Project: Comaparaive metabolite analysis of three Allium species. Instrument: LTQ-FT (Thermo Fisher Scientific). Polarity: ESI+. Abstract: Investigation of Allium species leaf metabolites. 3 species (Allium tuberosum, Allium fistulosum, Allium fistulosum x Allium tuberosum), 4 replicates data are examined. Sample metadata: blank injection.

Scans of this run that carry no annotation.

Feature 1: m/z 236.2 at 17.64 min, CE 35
mz	86.1	87.2	151.1	166.1	221.1
RelativeIntensity	0.356	0.177	0.096	1.000	0.033

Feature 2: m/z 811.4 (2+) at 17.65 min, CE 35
mz	308.2	456.2	538.3	665.8	666.5	680.1	681.0	722.6	723.5	727.7	728.3	736.6	737.6	780.2	788.2	789.2	793.3	794.1	801.8	994.5	995.4	1065.5	1066.7	1164.5	1165.6	1166.7	1221.6	1222.6
RelativeIntensity	0.025	0.022	0.021	0.075	0.091	0.530	0.110	0.118	0.031	0.033	0.027	1.000	0.156	0.020	0.175	0.024	0.062	0.054	0.064	0.048	0.020	0.081	0.030	0.146	0.101	0.028	0.066	0.037

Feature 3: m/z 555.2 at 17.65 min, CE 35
mz	240.2	295.3	355.0	356.1	371.0	372.1	440.2	441.1	458.0	461.7	467.1	469.1	474.7	486.3	490.3	498.1	499.2	509.0	511.8	513.8	518.9	519.8	522.8	525.2	525.9	531.3	532.1	536.2	537.1	538.0	539.1	540.0	541.0	543.5	546.1	548.7
RelativeIntensity	0.065	0.050	0.177	0.192	0.408	1.000	0.085	0.047	0.089	0.165	0.057	0.075	0.055	0.091	0.089	0.038	0.126	0.331	0.107	0.116	0.136	0.146	0.064	0.300	0.119	0.127	0.058	0.069	0.241	0.177	0.077	0.308	0.129	0.100	0.052	0.167

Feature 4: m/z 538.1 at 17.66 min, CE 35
mz	281.2	282.2	298.4	299.9	303.2	314.1	326.3	376.1	396.0	411.1	416.1	424.5	430.9	445.1	456.2	457.4	469.9	471.8	479.0	480.9	487.5	491.7	492.5	493.8	494.8	505.1	506.9	510.9	519.5	520.3	521.2	522.1	523.4	525.8	526.8	537.9
RelativeIntensity	0.141	0.226	0.114	0.154	0.157	0.140	0.130	0.141	0.108	0.116	0.181	0.131	0.200	0.114	0.161	0.205	0.163	0.260	0.156	0.258	0.113	0.383	0.262	0.106	0.190	0.371	0.128	0.181	0.906	1.000	0.390	0.396	0.287	0.108	0.129	0.253

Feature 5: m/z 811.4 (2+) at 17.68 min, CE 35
mz	308.2	456.2	538.3	555.3	626.3	666.0	667.1	671.3	679.8	680.5	681.5	682.7	722.7	723.4	727.7	728.5	736.3	737.0	737.9	788.0	789.1	793.2	793.9	794.7	801.6	802.5	994.4	995.7	1065.4	1066.5	1164.6	1165.6	1166.7	1221.6	1222.6
RelativeIntensity	0.043	0.040	0.040	0.027	0.030	0.183	0.040	0.026	0.404	0.567	0.050	0.021	0.210	0.055	0.097	0.039	0.975	1.000	0.049	0.259	0.082	0.133	0.059	0.021	0.084	0.032	0.061	0.027	0.133	0.090	0.279	0.164	0.039	0.136	0.065

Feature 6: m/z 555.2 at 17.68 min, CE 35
mz	223.1	225.3	268.1	356.1	369.0	370.9	372.0	410.1	426.6	452.2	457.4	469.0	470.8	490.3	493.5	508.9	510.2	510.8	513.6	517.1	519.0	519.8	523.5	524.6	527.1	527.9	532.6	534.3	534.9	536.5	537.6	538.7	539.9	540.9	543.1	548.2
RelativeIntensity	0.060	0.062	0.071	0.210	0.096	0.455	1.000	0.072	0.140	0.058	0.136	0.053	0.089	0.059	0.051	0.269	0.104	0.078	0.140	0.054	0.122	0.279	0.083	0.090	0.151	0.096	0.089	0.125	0.088	0.281	0.135	0.180	0.196	0.068	0.134	0.065

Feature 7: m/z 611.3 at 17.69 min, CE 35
mz	192.2	195.1	196.1	236.2	237.1	337.2	365.2	366.2	367.2	368.1	369.3	397.2	398.3	399.2	435.3	436.3	437.3	438.2	448.2	449.2	450.3	561.2	578.3	579.2	592.3	593.3
RelativeIntensity	0.022	0.126	0.066	0.062	0.049	0.027	0.058	0.110	0.035	0.065	0.096	0.459	1.000	0.162	0.027	0.081	0.118	0.023	0.453	0.984	0.170	0.021	0.345	0.084	0.036	0.050

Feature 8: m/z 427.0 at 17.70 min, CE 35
mz	204.0	264.2	267.0	278.1	279.2	321.9	337.1	342.0	350.5	352.1	354.4	364.9	366.0	370.3	372.8	380.2	381.1	382.9	384.1	385.9	394.0	395.0	396.2	398.8	409.2	410.4	411.1	412.1	413.0	414.1	415.3	419.2	426.9
RelativeIntensity	0.041	0.027	0.021	0.334	0.029	0.028	0.024	0.023	0.026	0.020	0.059	0.041	0.023	0.034	0.048	0.042	0.055	0.071	0.039	0.022	0.022	0.101	0.050	0.025	0.080	0.216	1.000	0.207	0.023	0.039	0.023	0.067	0.022

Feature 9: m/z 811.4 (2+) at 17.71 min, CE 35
mz	308.2	439.3	538.4	666.1	666.9	680.1	681.0	722.6	723.4	727.7	736.6	737.5	787.8	788.6	793.2	794.1	801.8	994.5	1065.4	1066.6	1164.6	1165.6	1166.6	1221.5	1222.6
RelativeIntensity	0.026	0.024	0.020	0.125	0.030	0.502	0.070	0.112	0.029	0.033	1.000	0.193	0.090	0.121	0.089	0.032	0.069	0.037	0.073	0.038	0.143	0.107	0.027	0.053	0.041

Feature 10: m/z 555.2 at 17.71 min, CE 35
mz	223.2	297.5	355.1	356.1	365.2	369.2	371.1	372.1	388.6	427.0	437.1	452.1	464.6	467.3	481.2	482.5	491.1	493.0	508.8	510.9	511.9	514.1	519.7	520.4	523.2	528.1	531.3	533.1	534.4	536.5	537.6	538.4	539.7	542.6	544.3	548.4
RelativeIntensity	0.034	0.034	0.102	0.124	0.041	0.036	0.850	1.000	0.050	0.039	0.045	0.107	0.050	0.112	0.060	0.052	0.077	0.036	0.166	0.040	0.054	0.042	0.170	0.048	0.122	0.077	0.040	0.078	0.139	0.087	0.129	0.268	0.140	0.166	0.064	0.377

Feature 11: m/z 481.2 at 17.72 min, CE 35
mz	372.0	393.9	433.0	434.8	435.7	440.0	446.0	451.2	456.0	456.8	457.8	462.5	463.5	465.9	467.0	480.8
RelativeIntensity	0.022	0.021	0.028	0.055	0.032	1.000	0.054	0.024	0.022	0.028	0.068	0.024	0.254	0.040	0.027	0.022

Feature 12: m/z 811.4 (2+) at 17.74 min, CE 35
mz	308.3	456.3	538.4	665.8	666.6	680.1	681.0	722.7	723.6	727.7	736.6	737.5	787.8	788.6	793.3	794.2	802.1	994.5	995.5	1065.5	1066.5	1164.5	1165.6	1166.6	1221.6	1222.7
RelativeIntensity	0.022	0.022	0.020	0.070	0.080	0.504	0.093	0.119	0.020	0.048	1.000	0.166	0.088	0.099	0.079	0.039	0.067	0.035	0.025	0.072	0.047	0.159	0.104	0.028	0.067	0.035

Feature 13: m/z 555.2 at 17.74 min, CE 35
mz	304.7	355.1	356.2	371.0	372.1	394.2	407.3	421.1	433.7	452.8	467.5	475.0	483.7	507.3	508.2	508.9	511.3	511.9	513.7	516.5	520.0	522.3	524.2	525.0	532.0	533.3	534.9	536.5	537.4	538.2	538.9	539.9	540.9	543.0	548.0	548.9
RelativeIntensity	0.138	0.084	0.150	1.000	0.861	0.089	0.090	0.083	0.068	0.066	0.288	0.193	0.062	0.086	0.228	0.132	0.081	0.078	0.119	0.077	0.240	0.087	0.070	0.100	0.171	0.105	0.163	0.511	0.233	0.147	0.088	0.181	0.124	0.392	0.065	0.270

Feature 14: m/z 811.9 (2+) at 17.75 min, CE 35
mz	308.2	538.3	666.2	667.1	680.0	680.7	681.5	722.9	723.7	728.2	736.6	737.2	788.3	789.1	793.6	794.6	802.2	994.5	995.5	1065.7	1066.5	1164.6	1165.5	1166.5	1221.7	1222.6	1223.6
RelativeIntensity	0.023	0.021	0.099	0.052	0.159	0.425	0.030	0.109	0.046	0.063	0.277	1.000	0.132	0.082	0.102	0.038	0.090	0.023	0.032	0.036	0.062	0.075	0.162	0.063	0.029	0.069	0.028

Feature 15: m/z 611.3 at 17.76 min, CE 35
mz	175.2	195.2	196.2	224.4	236.1	237.2	365.2	366.3	367.2	368.3	369.2	370.2	397.3	398.3	399.3	436.3	437.1	438.3	448.3	449.3	450.4	561.0	578.3	579.2	593.3
RelativeIntensity	0.023	0.113	0.075	0.021	0.061	0.040	0.066	0.137	0.044	0.046	0.102	0.026	0.481	0.898	0.238	0.070	0.165	0.029	0.479	1.000	0.224	0.027	0.328	0.107	0.059

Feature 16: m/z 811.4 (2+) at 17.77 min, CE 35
mz	308.2	456.3	538.4	665.8	666.6	671.5	680.1	681.1	722.4	723.1	727.8	736.6	737.5	787.8	788.6	793.6	801.8	994.6	995.6	1065.5	1066.6	1164.6	1165.6	1166.6	1221.6	1222.7
RelativeIntensity	0.034	0.024	0.026	0.053	0.068	0.020	0.451	0.121	0.064	0.064	0.046	1.000	0.222	0.091	0.110	0.077	0.045	0.035	0.034	0.066	0.049	0.125	0.095	0.032	0.050	0.045

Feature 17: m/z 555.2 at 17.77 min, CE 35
mz	223.0	281.8	355.1	356.1	370.9	371.9	378.5	452.2	458.0	461.2	467.0	467.8	474.3	482.4	483.1	484.6	491.1	499.2	508.8	511.2	513.1	513.9	519.8	523.8	524.7	526.2	531.3	532.4	534.4	535.8	537.1	537.8	538.6	541.0	543.2	548.6
RelativeIntensity	0.093	0.096	0.205	0.358	0.842	1.000	0.163	0.376	0.080	0.069	0.129	0.149	0.073	0.113	0.110	0.079	0.135	0.277	0.436	0.174	0.159	0.240	0.407	0.073	0.070	0.205	0.262	0.264	0.133	0.154	0.925	0.145	0.247	0.069	0.462	0.317

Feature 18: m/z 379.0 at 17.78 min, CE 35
mz	310.0	311.0
RelativeIntensity	0.322	1.000

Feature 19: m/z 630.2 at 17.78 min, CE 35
mz	207.0	208.8	223.1	224.8	267.2	269.1	280.9	355.1	356.1	357.1	358.0	370.9	371.9	372.5	373.1	431.0	444.9	447.0	484.9	502.4	540.9	543.3	548.4	549.4	580.5	583.6	584.7	593.6	594.7	599.5	601.0	602.1	611.7	614.6	615.8	618.7
RelativeIntensity	0.135	0.202	0.411	0.344	0.207	0.219	0.140	0.588	0.142	0.619	0.159	0.801	0.362	0.269	0.771	0.189	0.230	0.676	0.356	0.181	0.285	0.265	0.173	0.176	0.163	0.841	0.178	0.151	0.669	0.134	0.122	0.159	0.121	0.308	1.000	0.125

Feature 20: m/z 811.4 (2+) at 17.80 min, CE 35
mz	308.2	439.2	456.2	538.3	555.3	626.3	666.1	667.1	679.9	680.6	722.7	723.5	727.7	728.5	736.3	737.0	788.1	789.0	793.2	794.1	801.7	994.5	995.5	1065.5	1066.5	1067.5	1137.6	1164.5	1165.5	1166.5	1221.6	1222.6	1358.7
RelativeIntensity	0.050	0.023	0.037	0.025	0.031	0.032	0.227	0.049	0.557	0.519	0.233	0.046	0.060	0.040	0.865	1.000	0.294	0.098	0.105	0.067	0.109	0.063	0.031	0.108	0.058	0.022	0.030	0.241	0.189	0.042	0.110	0.098	0.023

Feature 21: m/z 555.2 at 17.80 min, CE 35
mz	193.4	280.8	333.2	355.1	356.1	371.0	372.1	424.3	457.9	461.6	467.1	469.7	481.5	489.5	491.3	499.0	505.6	508.8	510.9	512.8	513.9	516.1	519.8	523.8	525.6	526.4	531.1	533.4	536.8	538.2	540.0	542.9	544.1	546.4	548.5	549.1
RelativeIntensity	0.062	0.062	0.076	0.152	0.338	0.978	1.000	0.069	0.119	0.125	0.184	0.094	0.058	0.110	0.071	0.088	0.109	0.216	0.123	0.141	0.208	0.070	0.215	0.066	0.183	0.052	0.217	0.075	0.682	0.252	0.186	0.236	0.127	0.076	0.358	0.054

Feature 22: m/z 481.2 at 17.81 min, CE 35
mz	372.0	395.1	423.3	434.9	438.2	439.9	445.9	457.1	457.8	462.9	463.6	466.1	466.9
RelativeIntensity	0.023	0.033	0.020	0.056	0.021	1.000	0.114	0.051	0.030	0.104	0.076	0.047	0.055

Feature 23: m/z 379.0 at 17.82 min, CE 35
mz	310.0	311.0
RelativeIntensity	0.347	1.000

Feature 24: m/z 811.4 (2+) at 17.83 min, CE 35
mz	308.2	421.3	439.2	456.3	538.4	666.1	667.0	679.9	680.5	681.4	722.7	723.6	727.6	728.4	736.3	737.1	738.0	780.2	788.2	789.2	792.9	793.7	794.5	801.7	994.4	995.4	1065.4	1066.5	1164.5	1165.5	1166.5	1221.6	1222.7	1223.6	1224.6	1358.6
RelativeIntensity	0.049	0.020	0.029	0.043	0.036	0.186	0.050	0.445	0.467	0.041	0.231	0.035	0.063	0.033	1.000	0.880	0.074	0.028	0.278	0.067	0.038	0.126	0.049	0.134	0.052	0.036	0.124	0.081	0.242	0.191	0.075	0.104	0.053	0.032	0.024	0.023

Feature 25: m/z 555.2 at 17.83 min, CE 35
mz	355.1	356.2	366.0	370.9	372.0	386.8	408.7	419.4	426.9	451.8	457.0	458.5	459.1	474.3	481.9	493.3	495.3	509.0	512.0	513.8	517.2	519.2	520.1	525.5	526.6	527.5	531.8	532.8	534.5	536.6	537.4	538.2	539.9	541.6	543.2	548.8
RelativeIntensity	0.056	0.167	0.047	0.472	1.000	0.059	0.112	0.058	0.143	0.116	0.055	0.128	0.111	0.059	0.103	0.051	0.053	0.102	0.167	0.055	0.111	0.076	0.170	0.052	0.104	0.100	0.093	0.157	0.189	0.301	0.083	0.156	0.282	0.057	0.141	0.254

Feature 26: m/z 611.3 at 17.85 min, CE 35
mz	174.2	195.1	196.2	224.2	236.1	237.2	337.3	365.2	366.2	367.3	368.3	369.3	397.3	398.3	399.4	434.4	435.2	436.2	437.2	438.2	448.2	449.3	450.3	577.4	578.3	579.3	592.2	593.4
RelativeIntensity	0.021	0.149	0.064	0.024	0.062	0.045	0.023	0.068	0.125	0.032	0.058	0.100	0.489	1.000	0.178	0.025	0.023	0.063	0.129	0.030	0.365	0.909	0.178	0.031	0.296	0.093	0.023	0.049

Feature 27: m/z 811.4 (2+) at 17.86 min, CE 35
mz	290.1	308.3	439.2	456.2	538.3	665.8	666.5	671.6	679.8	680.6	681.5	722.7	723.6	727.4	728.1	736.3	737.0	737.9	788.1	788.9	793.1	793.9	794.6	801.8	994.5	995.5	1065.5	1066.5	1164.6	1165.5	1166.6	1221.6	1222.5	1223.6
RelativeIntensity	0.020	0.049	0.022	0.029	0.024	0.112	0.115	0.024	0.386	0.435	0.028	0.203	0.046	0.023	0.074	0.876	1.000	0.064	0.374	0.061	0.125	0.055	0.042	0.090	0.064	0.027	0.108	0.039	0.277	0.160	0.059	0.104	0.075	0.025

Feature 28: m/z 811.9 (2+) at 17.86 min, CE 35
mz	308.2	666.2	666.9	680.2	681.1	722.9	723.6	727.8	728.6	736.8	737.5	738.5	780.0	788.6	789.5	793.7	794.6	802.1	994.4	995.4	1065.5	1066.5	1067.6	1164.7	1165.6	1166.6	1221.6	1222.6	1223.6	1359.6
RelativeIntensity	0.027	0.121	0.025	0.442	0.177	0.155	0.040	0.041	0.044	1.000	0.415	0.027	0.021	0.185	0.036	0.096	0.048	0.110	0.026	0.031	0.045	0.078	0.021	0.115	0.182	0.054	0.028	0.065	0.036	0.021

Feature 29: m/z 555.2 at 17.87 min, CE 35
mz	268.1	281.2	355.0	356.2	371.1	371.9	408.9	409.8	443.7	452.0	457.7	467.3	467.9	469.9	474.5	493.6	494.9	499.3	508.8	511.9	513.9	518.5	520.0	529.1	531.0	532.9	534.3	536.3	537.0	538.3	539.5	540.1	542.2	543.0	548.3	554.8
RelativeIntensity	0.051	0.056	0.138	0.140	0.411	1.000	0.052	0.044	0.042	0.053	0.094	0.074	0.072	0.076	0.089	0.127	0.039	0.040	0.142	0.116	0.056	0.046	0.137	0.062	0.056	0.054	0.051	0.121	0.251	0.066	0.066	0.086	0.077	0.213	0.142	0.066

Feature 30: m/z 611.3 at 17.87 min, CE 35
mz	174.2	195.1	196.1	225.2	236.1	237.1	355.2	365.3	366.3	367.2	368.2	369.2	370.2	381.2	397.3	398.2	399.2	405.3	435.3	436.3	437.1	438.2	448.2	449.2	450.2	578.2	579.3	592.2	593.3
RelativeIntensity	0.025	0.132	0.071	0.024	0.058	0.042	0.025	0.061	0.140	0.043	0.079	0.076	0.037	0.021	0.512	0.997	0.212	0.023	0.031	0.093	0.124	0.029	0.417	1.000	0.244	0.342	0.105	0.043	0.068

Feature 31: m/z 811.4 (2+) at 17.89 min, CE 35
mz	308.2	439.2	456.2	666.1	667.2	680.1	681.0	722.6	723.4	727.8	728.7	736.6	737.5	788.1	788.9	792.8	793.6	801.8	994.5	1065.5	1066.5	1164.6	1165.6	1166.7	1221.6	1222.7
RelativeIntensity	0.021	0.020	0.027	0.102	0.022	0.512	0.082	0.115	0.030	0.038	0.021	1.000	0.191	0.203	0.038	0.029	0.090	0.071	0.040	0.084	0.039	0.182	0.097	0.034	0.065	0.037

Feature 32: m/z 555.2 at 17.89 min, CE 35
mz	298.3	355.2	356.1	371.0	372.0	407.2	416.3	422.3	428.7	457.9	482.0	483.7	491.4	495.9	498.8	500.5	501.7	506.1	508.6	511.9	513.9	517.0	518.9	520.0	523.3	526.3	528.6	531.0	536.2	537.1	538.3	539.8	540.5	542.4	546.5	548.6
RelativeIntensity	0.062	0.070	0.146	0.593	1.000	0.092	0.114	0.078	0.089	0.088	0.079	0.112	0.073	0.062	0.201	0.099	0.086	0.135	0.523	0.143	0.143	0.081	0.058	0.368	0.074	0.065	0.154	0.180	0.222	0.565	0.194	0.352	0.196	0.145	0.134	0.273

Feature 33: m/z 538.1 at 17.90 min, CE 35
mz	268.1	281.3	282.1	283.2	297.2	335.0	372.0	431.3	446.0	448.1	458.0	460.2	462.8	470.0	471.9	479.7	481.8	491.0	491.9	493.1	494.0	496.8	505.0	506.1	508.1	509.2	510.2	517.8	519.3	520.0	521.1	522.3	523.0	524.0	529.5	532.2
RelativeIntensity	0.071	0.058	0.178	0.209	0.120	0.085	0.117	0.078	0.207	0.159	0.141	0.070	0.364	0.178	0.452	0.081	0.141	0.117	0.480	0.065	0.157	0.152	0.287	0.062	0.080	0.164	0.163	0.101	0.096	1.000	0.237	0.143	0.065	0.320	0.101	0.079

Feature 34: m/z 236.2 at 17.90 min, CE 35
mz	86.1	87.2	151.1	166.2	221.1
RelativeIntensity	0.351	0.180	0.090	1.000	0.037

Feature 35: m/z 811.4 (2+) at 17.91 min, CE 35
mz	665.8	666.5	680.1	681.1	722.6	727.7	736.6	737.6	787.8	788.6	793.3	794.2	801.7	994.4	1065.5	1066.6	1164.6	1165.6	1166.6	1221.5	1222.6
RelativeIntensity	0.084	0.062	0.459	0.070	0.101	0.026	1.000	0.162	0.094	0.100	0.068	0.036	0.037	0.039	0.073	0.046	0.146	0.096	0.020	0.059	0.053

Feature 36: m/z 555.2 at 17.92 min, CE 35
mz	355.2	356.2	370.9	372.0	412.1	423.2	424.9	425.9	426.9	457.7	462.2	466.7	467.4	469.1	470.1	474.8	482.0	492.2	498.7	507.9	508.8	511.0	513.4	518.9	519.9	531.3	532.7	534.6	536.9	537.6	538.3	539.7	540.8	542.4	543.0	548.8
RelativeIntensity	0.079	0.131	0.707	1.000	0.050	0.048	0.052	0.036	0.088	0.040	0.061	0.085	0.050	0.038	0.081	0.133	0.073	0.058	0.076	0.086	0.241	0.161	0.055	0.089	0.415	0.145	0.073	0.342	0.323	0.123	0.040	0.114	0.109	0.061	0.080	0.109

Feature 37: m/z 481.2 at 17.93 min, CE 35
mz	298.0	303.1	335.1	371.9	434.9	438.0	440.0	444.9	446.0	452.8	457.4	463.0	463.8	466.0	466.9
RelativeIntensity	0.043	0.020	0.025	0.040	0.077	0.038	1.000	0.045	0.050	0.024	0.044	0.162	0.072	0.022	0.037

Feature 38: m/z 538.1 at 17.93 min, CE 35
mz	222.3	282.1	283.2	298.5	313.8	350.1	355.1	365.3	369.3	394.0	418.2	422.9	429.3	432.9	437.3	446.0	453.1	469.9	471.8	477.5	479.0	488.0	488.9	492.1	493.5	495.0	496.7	505.0	508.9	509.7	519.9	520.9	522.4	523.8	529.2	529.9
RelativeIntensity	0.067	0.151	0.084	0.062	0.115	0.071	0.076	0.078	0.065	0.057	0.049	0.049	0.060	0.060	0.055	0.091	0.040	0.121	0.189	0.045	0.102	0.169	0.036	0.254	0.068	0.061	0.095	0.270	0.112	0.133	1.000	0.238	0.212	0.114	0.077	0.066

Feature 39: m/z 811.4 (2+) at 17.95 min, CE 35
mz	665.8	666.5	671.4	680.1	681.0	722.6	728.0	736.6	737.5	788.1	789.1	793.2	794.0	801.4	802.1	994.5	995.5	1065.5	1066.5	1164.5	1165.6	1166.5	1221.6	1222.6
RelativeIntensity	0.067	0.082	0.021	0.440	0.089	0.121	0.041	1.000	0.164	0.158	0.033	0.060	0.053	0.024	0.024	0.054	0.022	0.062	0.037	0.155	0.090	0.023	0.068	0.039

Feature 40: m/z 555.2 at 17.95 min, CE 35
mz	268.0	293.2	308.7	355.1	356.1	371.0	372.0	424.1	426.6	432.3	453.0	458.0	460.9	462.5	466.5	481.9	490.7	494.9	497.4	508.7	513.4	514.0	519.4	520.2	528.0	531.3	535.6	536.3	537.1	538.9	540.7	542.5	543.4	546.0	547.8	548.9
RelativeIntensity	0.049	0.056	0.062	0.130	0.296	0.590	1.000	0.097	0.159	0.060	0.133	0.145	0.048	0.107	0.054	0.084	0.058	0.045	0.052	0.140	0.097	0.068	0.081	0.161	0.096	0.121	0.141	0.111	0.292	0.271	0.064	0.087	0.058	0.102	0.060	0.153
